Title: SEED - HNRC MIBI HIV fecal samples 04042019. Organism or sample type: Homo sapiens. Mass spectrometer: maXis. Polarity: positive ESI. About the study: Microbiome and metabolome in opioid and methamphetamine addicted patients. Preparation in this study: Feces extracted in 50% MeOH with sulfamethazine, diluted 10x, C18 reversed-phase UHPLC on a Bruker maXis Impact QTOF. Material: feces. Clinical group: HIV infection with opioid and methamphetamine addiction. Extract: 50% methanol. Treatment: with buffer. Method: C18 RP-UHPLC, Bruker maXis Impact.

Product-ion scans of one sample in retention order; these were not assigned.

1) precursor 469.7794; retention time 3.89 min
{"mz_array": [80.0544, 87.0453, 89.0607, 90.0633, 102.0683, 124.0819, 133.0861, 144.0764, 177.1123, 225.1388, 271.1442, 283.1454, 285.1610, 286.1622, 343.1643, 344.1729, 345.1732, 346.1742, 468.2484],
 "intensity_array": [37, 29, 199, 20, 29, 66, 277, 41, 74, 22, 53, 21, 184, 51, 192, 999, 239, 21, 85]}

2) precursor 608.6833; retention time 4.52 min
{"mz_array": [73.0271, 73.0635, 80.0529, 87.0422, 89.0578, 90.0609, 102.0649, 111.0691, 113.0566, 117.0885, 124.0772, 131.0662, 133.0824, 134.0860, 144.0729, 146.0898, 155.0951, 166.0856, 168.1017, 175.0913, 177.1070, 178.1101, 188.0970, 199.1192, 221.1319, 265.1558, 317.1407, 437.2248],
 "intensity_array": [125, 21, 129, 127, 704, 33, 297, 31, 31, 38, 300, 55, 999, 81, 136, 134, 111, 89, 31, 38, 407, 43, 47, 26, 91, 32, 73, 23]}

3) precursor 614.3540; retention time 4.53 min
{"mz_array": [73.0270, 80.0529, 87.0419, 89.0578, 102.0650, 117.0879, 124.0772, 131.0663, 133.0822, 134.0865, 144.0727, 146.0895, 155.0946, 166.0853, 168.1023, 177.1072, 188.0979, 199.1200, 210.1088, 221.1323, 393.1990, 437.2225, 481.2490, 525.2720, 569.2984],
 "intensity_array": [101, 100, 105, 583, 221, 44, 216, 62, 999, 67, 268, 128, 93, 176, 46, 511, 88, 36, 40, 136, 46, 42, 41, 37, 38]}

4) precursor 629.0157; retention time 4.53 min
{"mz_array": [73.0274, 80.0528, 87.0427, 89.0578, 102.0652, 124.0775, 133.0823, 134.0853, 144.0729, 146.0897, 155.0947, 166.0854, 177.1071, 178.1107, 188.0982, 210.1097, 221.1317, 232.1224, 613.3259],
 "intensity_array": [61, 52, 76, 556, 145, 208, 999, 73, 340, 98, 91, 285, 566, 49, 165, 74, 158, 55, 45]}

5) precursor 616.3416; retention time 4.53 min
{"mz_array": [73.0270, 80.0528, 87.0424, 89.0575, 102.0649, 117.0879, 124.0773, 131.0664, 133.0824, 134.0863, 144.0732, 146.0896, 155.0946, 166.0852, 168.1024, 175.0913, 177.1072, 178.1107, 188.0975, 210.1110, 221.1316, 393.1966, 437.2238, 481.2501, 525.2740, 539.9908, 569.2990, 613.3228, 613.9863, 614.3188],
 "intensity_array": [76, 94, 141, 734, 247, 47, 282, 58, 999, 72, 216, 110, 103, 118, 46, 34, 539, 47, 74, 36, 154, 40, 39, 34, 34, 67, 37, 47, 35, 39]}

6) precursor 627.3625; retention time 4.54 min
{"mz_array": [73.0271, 80.0528, 87.0422, 89.0575, 102.0649, 117.0882, 124.0772, 131.0660, 133.0822, 134.0857, 144.0731, 146.0898, 155.0943, 166.0859, 168.1029, 175.0913, 177.1072, 178.1108, 188.0975, 210.1106, 221.1319, 232.1225, 265.1573, 437.2240, 624.0175],
 "intensity_array": [64, 79, 85, 629, 202, 38, 212, 68, 999, 75, 226, 117, 91, 209, 35, 49, 509, 48, 120, 49, 141, 44, 36, 35, 35]}

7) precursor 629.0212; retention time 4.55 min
{"mz_array": [73.0265, 80.0518, 87.0410, 89.0563, 90.0597, 102.0637, 117.0866, 124.0753, 131.0647, 133.0805, 134.0840, 144.0712, 146.0874, 155.0926, 166.0826, 175.0894, 177.1046, 178.1087, 188.0955, 210.1066, 221.1289, 232.1185, 393.1930, 437.2164, 525.2648, 569.2922, 613.3152],
 "intensity_array": [109, 90, 100, 716, 49, 245, 63, 233, 77, 999, 62, 272, 111, 78, 169, 47, 548, 37, 110, 46, 141, 37, 38, 44, 38, 34, 49]}

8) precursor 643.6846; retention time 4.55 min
{"mz_array": [80.0514, 87.0409, 89.0565, 90.0599, 102.0637, 124.0753, 131.0652, 133.0802, 134.0835, 144.0708, 146.0878, 155.0922, 166.0828, 175.0885, 177.1045, 178.1084, 188.0957, 210.1079, 221.1289, 232.1192, 265.1542, 393.1924],
 "intensity_array": [48, 94, 591, 46, 178, 196, 47, 999, 62, 372, 134, 100, 225, 53, 594, 57, 151, 75, 162, 66, 52, 44]}

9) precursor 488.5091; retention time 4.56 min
{"mz_array": [73.0257, 80.0521, 87.0416, 89.0563, 102.0637, 124.0762, 131.0643, 133.0803, 134.0833, 144.0706, 146.0876, 166.0832, 174.0658, 177.1043, 188.0951, 221.1293, 349.1680, 393.1924, 437.2167, 481.2408],
 "intensity_array": [89, 78, 74, 711, 196, 225, 66, 999, 85, 415, 125, 214, 95, 535, 103, 130, 74, 95, 136, 101]}

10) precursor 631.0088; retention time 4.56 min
{"mz_array": [73.0260, 80.0508, 87.0405, 89.0563, 102.0636, 113.0555, 117.0859, 124.0751, 131.0657, 133.0804, 134.0827, 144.0709, 146.0878, 155.0926, 166.0829, 168.1005, 175.0883, 177.1047, 178.1081, 188.0951, 190.1118, 221.1288, 265.1520, 287.1352, 349.1677, 437.2198, 481.2400, 525.2620, 628.6588],
 "intensity_array": [84, 84, 111, 678, 250, 55, 49, 257, 62, 999, 74, 162, 144, 109, 109, 61, 35, 521, 32, 75, 36, 146, 42, 36, 36, 46, 36, 33, 41]}

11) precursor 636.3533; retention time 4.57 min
{"mz_array": [73.0261, 80.0519, 87.0411, 89.0564, 90.0599, 102.0634, 111.0690, 113.0561, 117.0855, 124.0753, 131.0648, 133.0802, 134.0826, 144.0707, 146.0873, 155.0928, 159.0938, 166.0826, 168.0996, 175.0893, 177.1044, 178.1085, 188.0943, 199.1157, 210.1078, 221.1288, 265.1563],
 "intensity_array": [90, 122, 113, 578, 21, 305, 36, 33, 36, 269, 63, 999, 53, 128, 134, 143, 29, 104, 35, 48, 393, 27, 26, 22, 27, 77, 31]}

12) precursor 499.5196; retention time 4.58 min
{"mz_array": [73.0261, 80.0515, 87.0399, 89.0564, 102.0643, 124.0759, 131.0654, 133.0806, 134.0830, 144.0716, 146.0873, 152.0541, 166.0829, 174.0666, 177.1051, 178.1075, 188.0947, 196.0788, 221.1286, 349.1694, 393.1925, 437.2155, 481.2427],
 "intensity_array": [188, 87, 119, 859, 318, 282, 63, 999, 62, 296, 91, 57, 167, 64, 519, 57, 70, 66, 141, 59, 85, 85, 82]}

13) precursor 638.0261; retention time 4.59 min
{"mz_array": [73.0266, 73.0640, 80.0518, 87.0416, 89.0566, 102.0636, 111.0721, 113.0562, 121.0615, 124.0755, 131.0659, 133.0801, 134.0837, 144.0703, 146.0880, 155.0915, 159.0955, 161.1127, 165.0821, 166.0829, 168.0947, 175.0860, 177.1044, 178.1112, 188.0961, 199.0848, 199.1164, 221.1283, 232.1174, 239.1352, 265.1567, 301.1418, 303.1188, 437.1967, 511.7650],
 "intensity_array": [83, 30, 176, 111, 743, 243, 24, 36, 40, 446, 74, 999, 92, 97, 152, 136, 29, 26, 53, 109, 27, 51, 430, 25, 45, 29, 31, 82, 30, 33, 37, 31, 32, 23, 25]}

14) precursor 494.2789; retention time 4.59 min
{"mz_array": [73.0264, 80.0516, 87.0408, 89.0566, 102.0639, 104.0275, 115.0698, 124.0765, 131.0656, 133.0805, 134.0839, 137.0580, 144.0712, 146.0879, 152.0529, 155.0923, 166.0826, 168.1008, 174.0645, 177.1044, 196.0780, 221.1289, 277.0861, 305.1440, 349.1693, 393.1950, 437.2158, 463.2340, 481.2374],
 "intensity_array": [232, 194, 181, 936, 387, 46, 61, 237, 67, 999, 81, 47, 207, 91, 46, 50, 137, 69, 52, 601, 64, 116, 49, 54, 57, 86, 80, 47, 59]}

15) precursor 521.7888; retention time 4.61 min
{"mz_array": [73.0277, 80.0529, 87.0427, 89.0582, 102.0661, 124.0783, 133.0830, 134.0858, 144.0738, 146.0897, 166.0864, 177.1088, 188.0981, 210.1118, 221.1330, 393.2005, 437.2278, 481.2493],
 "intensity_array": [65, 75, 72, 632, 190, 208, 999, 78, 376, 97, 296, 471, 112, 88, 169, 69, 68, 96]}

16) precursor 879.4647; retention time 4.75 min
{"mz_array": [129.1035, 412.2939, 506.2303, 507.2290, 508.2433, 557.2944, 631.3130, 632.3149, 633.3199, 755.3835, 756.3872, 879.4632],
 "intensity_array": [19, 20, 41, 37, 22, 20, 604, 208, 98, 35, 32, 999]}

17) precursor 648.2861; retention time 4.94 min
{"mz_array": [133.0836, 144.0761, 177.1110, 257.1296, 285.1228, 303.1345, 342.1312, 383.1301, 400.1296, 401.1399, 402.1465, 403.1442, 419.2389, 524.2114, 525.1599, 525.2190, 526.2177, 527.2207, 555.1733, 573.1710, 648.2820],
 "intensity_array": [102, 77, 77, 163, 106, 82, 49, 63, 521, 999, 251, 113, 54, 63, 48, 941, 363, 168, 54, 65, 48]}

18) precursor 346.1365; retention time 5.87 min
{"mz_array": [120.9290, 136.9220, 154.9323, 156.9289, 172.9432, 174.9422, 190.9530, 225.1515, 243.1650, 305.1108, 341.1320],
 "intensity_array": [36, 999, 548, 35, 321, 37, 113, 57, 58, 120, 70]}

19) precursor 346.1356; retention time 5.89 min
{"mz_array": [136.9216, 154.9318, 172.9421, 190.9523, 192.8784, 261.1727, 323.1180, 341.1405],
 "intensity_array": [999, 618, 233, 144, 37, 51, 52, 38]}

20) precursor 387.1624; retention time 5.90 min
{"mz_array": [136.9215, 138.9176, 140.9163, 154.9321, 172.9420, 190.9530, 225.1526, 243.1636, 261.1746, 272.8374, 305.1104, 306.1068, 307.1043, 323.1205, 325.1190, 341.1311, 342.1305, 343.1336, 359.1412],
 "intensity_array": [999, 57, 29, 509, 267, 123, 32, 36, 29, 28, 192, 31, 23, 200, 33, 177, 22, 48, 74]}

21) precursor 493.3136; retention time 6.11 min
{"mz_array": [119.0845, 149.1340, 184.0744, 490.3514, 493.3126],
 "intensity_array": [30, 32, 192, 55, 999]}

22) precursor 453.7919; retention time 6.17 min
{"mz_array": [89.0603, 111.0414, 121.0644, 133.0855, 134.0912, 144.0777, 147.0806, 155.0679, 161.0959, 173.0959, 177.1102, 191.1052, 233.0669, 259.2043, 261.1303, 277.0951, 305.1573, 349.1836, 377.1950, 393.2110, 394.2112, 407.2034, 421.2208, 437.2366, 451.2306, 452.2349],
 "intensity_array": [999, 135, 141, 932, 103, 125, 703, 180, 95, 210, 432, 343, 119, 126, 610, 122, 616, 596, 108, 740, 156, 253, 208, 545, 571, 164]}

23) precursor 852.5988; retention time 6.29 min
{"mz_array": [254.2108, 272.2214, 310.1697, 311.1263, 311.1715, 316.1858, 328.1798, 329.1824, 346.1898, 399.2171, 493.4047, 511.4160, 537.3947, 581.3829, 582.3863, 583.3899, 599.3932, 752.5137, 757.4700, 758.4746],
 "intensity_array": [20, 25, 109, 25, 21, 999, 170, 27, 32, 70, 23, 23, 50, 863, 291, 55, 31, 31, 130, 49]}

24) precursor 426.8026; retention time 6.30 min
{"mz_array": [90.0555, 91.0575, 183.1727, 223.1370, 225.1509, 239.1331, 241.1476, 243.1631, 254.2124, 259.1573, 261.1738, 264.1669, 266.1796, 267.1833, 268.1870, 272.2217, 273.2251, 277.1711, 282.1740, 284.1891, 285.1941, 288.1826, 300.1813, 302.2002, 303.2047, 310.1684, 311.1710, 314.1599, 320.2107, 328.1791, 329.1825, 330.1834, 346.1895, 347.1971, 373.2376, 399.2154],
 "intensity_array": [538, 28, 57, 156, 56, 35, 178, 59, 43, 149, 52, 27, 663, 101, 35, 116, 29, 45, 34, 999, 130, 41, 35, 510, 125, 796, 146, 30, 61, 922, 176, 29, 152, 37, 35, 103]}

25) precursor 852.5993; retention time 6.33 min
{"mz_array": [310.1701, 311.1263, 316.1862, 328.1801, 346.1895, 399.2182, 537.3942, 581.3837, 582.3862, 583.3896, 599.3928, 752.5160, 757.4710, 758.4747],
 "intensity_array": [82, 34, 999, 120, 22, 44, 31, 527, 179, 41, 21, 24, 144, 58]}

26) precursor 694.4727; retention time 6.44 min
{"mz_array": [89.0598, 121.0634, 133.0854, 149.0977, 163.1098, 165.0919, 177.1124, 209.1160, 219.1747, 221.1396, 245.1874, 263.1998, 264.2029, 307.2252, 316.1867, 446.1495, 677.4421, 678.4480, 691.3071, 694.4740],
 "intensity_array": [329, 157, 999, 300, 180, 318, 456, 193, 960, 156, 161, 776, 171, 260, 161, 166, 290, 166, 193, 361]}

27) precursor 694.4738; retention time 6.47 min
{"mz_array": [89.0610, 133.0859, 147.0816, 163.1158, 166.0958, 177.1117, 219.1731, 263.2009, 264.2027, 677.4372, 694.4755],
 "intensity_array": [715, 999, 170, 175, 182, 279, 428, 838, 133, 228, 291]}

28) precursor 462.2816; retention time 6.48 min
{"mz_array": [165.0900, 259.1625, 316.1830, 462.2824],
 "intensity_array": [135, 43, 47, 999]}

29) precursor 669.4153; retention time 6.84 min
{"mz_array": [89.0629, 117.0929, 133.0860, 144.0745, 161.1069, 166.0919, 177.1131, 188.0999, 232.1265, 247.2050, 301.1398, 639.3709, 669.4174],
 "intensity_array": [24, 29, 21, 31, 19, 39, 23, 27, 17, 31, 17, 21, 999]}

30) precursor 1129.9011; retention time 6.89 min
{"mz_array": [135.1173, 149.1340, 151.1479, 163.1474, 164.1532, 191.1443, 195.1382, 205.1590, 209.1525, 223.1676, 237.1833, 245.2242, 249.1879, 263.2011, 323.2734, 341.2861, 342.2903, 359.2949, 360.2978, 361.3030],
 "intensity_array": [23, 48, 24, 35, 20, 22, 27, 24, 25, 42, 30, 40, 34, 29, 58, 143, 27, 999, 267, 39]}
